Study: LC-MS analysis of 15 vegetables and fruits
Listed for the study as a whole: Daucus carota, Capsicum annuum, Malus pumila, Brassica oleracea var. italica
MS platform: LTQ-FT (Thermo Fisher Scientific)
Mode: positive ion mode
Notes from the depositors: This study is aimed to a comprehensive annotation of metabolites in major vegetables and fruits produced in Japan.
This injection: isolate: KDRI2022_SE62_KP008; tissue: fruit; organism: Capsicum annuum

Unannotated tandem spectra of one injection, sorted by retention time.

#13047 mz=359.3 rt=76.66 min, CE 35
short [below 15%]: 247.2 / 265.3 / 278.4 / 323.4
medium [15-50%]: 251.4
tall [above 50% of base peak]: 341.2

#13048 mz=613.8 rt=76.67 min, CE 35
medium [15-50%]: 181.0 / 194.1 / 217.3 / 220.1 / 265.2 / 305.4 / 306.4 / 309.0 / 324.2 / 337.2 / 355.8 / 374.2 / 384.2 / 387.8 / 391.1 / 399.2 / 411.2 / 417.3 / 433.2 / 452.4 / 483.4 / 523.4 / 549.6 / 571.6 / 573.3 / 581.3 / 582.1
tall [above 50% of base peak]: 276.0 / 307.0 / 349.4 / 515.0 / 553.3 / 555.5 / 567.3 / 569.5 / 595.2

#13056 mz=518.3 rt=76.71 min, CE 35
tall [above 50% of base peak]: 184.0 / 500.3

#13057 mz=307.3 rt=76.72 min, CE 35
short [below 15%]: 97.9 / 123.1 / 125.0 / 139.0 / 151.0 / 165.1 / 167.1 / 181.1 / 195.1 / 207.2 / 209.2 / 233.0 / 237.2 / 249.1 / 265.0 / 271.2
medium [15-50%]: 110.9 / 153.0 / 289.2
tall [above 50% of base peak]: 96.8 / 307.3

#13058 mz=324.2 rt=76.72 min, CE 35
tall [above 50% of base peak]: 268.1

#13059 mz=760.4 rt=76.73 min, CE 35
short [below 15%]: 245.1 / 283.2 / 309.3 / 349.1 / 381.2 / 399.5 / 445.3 / 595.6 / 651.2 / 682.4 / 702.2 / 714.3 / 725.1 / 725.8 / 760.1
medium [15-50%]: 229.2 / 271.2 / 281.2 / 292.8 / 294.9 / 312.3 / 335.3 / 373.2 / 417.4 / 429.9 / 463.7 / 465.2 / 509.7 / 517.4 / 541.2 / 654.8 / 672.4 / 679.4 / 724.4
tall [above 50% of base peak]: 742.3 / 743.5

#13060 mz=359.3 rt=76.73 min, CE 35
short [below 15%]: 265.3 / 278.4 / 323.3
medium [15-50%]: 251.1
tall [above 50% of base peak]: 341.1

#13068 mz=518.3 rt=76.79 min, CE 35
tall [above 50% of base peak]: 184.0 / 500.4

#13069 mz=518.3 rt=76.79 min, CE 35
medium [15-50%]: 185.0
tall [above 50% of base peak]: 184.0 / 501.3

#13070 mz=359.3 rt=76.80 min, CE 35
short [below 15%]: 265.2 / 323.2
medium [15-50%]: 251.2
tall [above 50% of base peak]: 341.2

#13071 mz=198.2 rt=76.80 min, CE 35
short [below 15%]: 66.9 / 71.0 / 78.9 / 82.2 / 84.9 / 96.1 / 98.9 / 109.0 / 110.1 / 123.1 / 124.0 / 135.1 / 138.1 / 139.0 / 142.1 / 152.0 / 156.1 / 163.1 / 170.1 / 181.1
medium [15-50%]: 68.9 / 72.0 / 80.9 / 86.0 / 92.9 / 95.0 / 99.9 / 111.0 / 114.0 / 121.0 / 124.9 / 128.0 / 180.0
tall [above 50% of base peak]: 82.9 / 96.9 / 106.9

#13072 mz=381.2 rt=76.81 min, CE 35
short [below 15%]: 308.3 / 364.3
tall [above 50% of base peak]: 363.2

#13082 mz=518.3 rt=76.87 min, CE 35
tall [above 50% of base peak]: 184.0 / 500.3

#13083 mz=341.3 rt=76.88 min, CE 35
short [below 15%]: 307.3
tall [above 50% of base peak]: 325.2

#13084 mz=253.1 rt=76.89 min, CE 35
short [below 15%]: 128.9 / 129.9 / 158.2 / 161.8 / 168.2 / 172.0 / 174.9 / 180.1 / 188.0 / 190.1 / 193.9 / 197.1 / 210.1 / 212.1 / 213.1 / 237.4 / 253.3
medium [15-50%]: 176.0 / 198.0 / 206.0 / 217.9 / 226.1 / 239.1
tall [above 50% of base peak]: 151.0 / 151.9 / 236.0

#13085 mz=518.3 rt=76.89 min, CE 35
medium [15-50%]: 185.0
tall [above 50% of base peak]: 184.0 / 501.4

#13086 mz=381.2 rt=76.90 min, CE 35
short [below 15%]: 308.5
tall [above 50% of base peak]: 363.2

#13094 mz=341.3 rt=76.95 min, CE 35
tall [above 50% of base peak]: 325.2

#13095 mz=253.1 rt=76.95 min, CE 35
short [below 15%]: 129.0 / 130.0 / 146.1 / 153.1 / 155.8 / 158.1 / 162.0 / 166.1 / 169.0 / 170.1 / 172.0 / 175.9 / 187.7 / 192.0 / 194.1 / 198.1 / 208.0 / 209.4 / 210.9 / 212.0 / 213.0 / 224.1 / 237.1 / 238.1 / 239.1
medium [15-50%]: 206.0 / 210.1 / 218.1 / 226.0
tall [above 50% of base peak]: 151.0 / 151.9 / 236.0

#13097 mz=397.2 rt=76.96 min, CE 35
short [below 15%]: 299.3 / 337.2 / 351.3
tall [above 50% of base peak]: 379.2

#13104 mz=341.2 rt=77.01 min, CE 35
short [below 15%]: 307.3
tall [above 50% of base peak]: 325.3

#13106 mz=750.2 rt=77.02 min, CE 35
short [below 15%]: 247.4 / 257.1 / 269.0 / 325.2 / 406.2 / 407.1 / 419.1 / 443.1 / 456.2 / 479.1 / 545.4 / 587.5 / 654.6 / 660.0 / 676.8 / 690.0 / 700.7 / 713.4 / 732.5 / 749.9
medium [15-50%]: 311.3 / 441.2 / 451.9 / 523.4 / 549.4 / 557.2 / 559.1 / 580.8 / 586.2 / 667.4 / 673.4 / 677.5 / 686.0 / 691.8
tall [above 50% of base peak]: 551.4 / 731.5

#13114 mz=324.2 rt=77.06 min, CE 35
tall [above 50% of base peak]: 268.1

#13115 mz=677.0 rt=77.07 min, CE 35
short [below 15%]: 192.9 / 209.1 / 214.8 / 255.3 / 309.0 / 334.0 / 336.8 / 371.1 / 390.4 / 395.0 / 397.2 / 399.5 / 427.4 / 445.1 / 453.1 / 463.4 / 473.4 / 474.4 / 514.1 / 528.3 / 543.1 / 546.4 / 587.3 / 596.0 / 614.9 / 630.9 / 641.4 / 645.3
medium [15-50%]: 264.9 / 381.1 / 455.2 / 465.4 / 471.1 / 561.3 / 659.3
tall [above 50% of base peak]: 658.6

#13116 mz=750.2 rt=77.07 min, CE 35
short [below 15%]: 407.3 / 533.4 / 535.2 / 552.7 / 569.6 / 574.3 / 611.7 / 619.5 / 710.2 / 713.4
medium [15-50%]: 331.3 / 333.2 / 385.2 / 399.1 / 439.2 / 442.1 / 491.3 / 501.1 / 525.1 / 551.5 / 564.0 / 571.4 / 573.5 / 579.7 / 615.2 / 657.9 / 663.3 / 675.8 / 700.7 / 705.4 / 718.7
tall [above 50% of base peak]: 444.2 / 504.5 / 714.9 / 731.7 / 733.0

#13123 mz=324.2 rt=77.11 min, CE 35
tall [above 50% of base peak]: 268.1

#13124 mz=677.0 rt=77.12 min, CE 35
medium [15-50%]: 295.4 / 325.2 / 382.1 / 385.5 / 390.0 / 417.3 / 427.5 / 453.2 / 455.5 / 459.1 / 462.6 / 472.4 / 486.3 / 490.5 / 524.1 / 545.9 / 590.5 / 619.4 / 630.8 / 634.1 / 675.3
tall [above 50% of base peak]: 310.3 / 317.2 / 359.0 / 506.3 / 515.2 / 517.7 / 556.5 / 563.5 / 577.4 / 589.2 / 631.6 / 641.0 / 643.4 / 658.3 / 659.3

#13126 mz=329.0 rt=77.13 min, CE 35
short [below 15%]: 98.8 / 176.9
medium [15-50%]: 174.9 / 310.2 / 311.1
tall [above 50% of base peak]: 250.8 / 253.0

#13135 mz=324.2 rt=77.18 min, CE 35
tall [above 50% of base peak]: 268.1

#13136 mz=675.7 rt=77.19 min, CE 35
short [below 15%]: 268.2 / 331.5 / 369.3 / 394.6 / 424.3 / 504.3 / 584.9 / 615.7
medium [15-50%]: 269.2 / 293.2 / 323.0 / 324.9 / 421.2 / 441.4 / 443.4 / 453.4 / 459.1 / 461.5 / 514.5 / 541.1 / 551.8 / 573.1 / 601.4 / 602.5 / 612.4 / 618.7 / 626.1 / 630.8 / 640.3 / 643.4
tall [above 50% of base peak]: 371.5 / 397.3 / 636.6 / 642.6 / 657.5 / 658.4
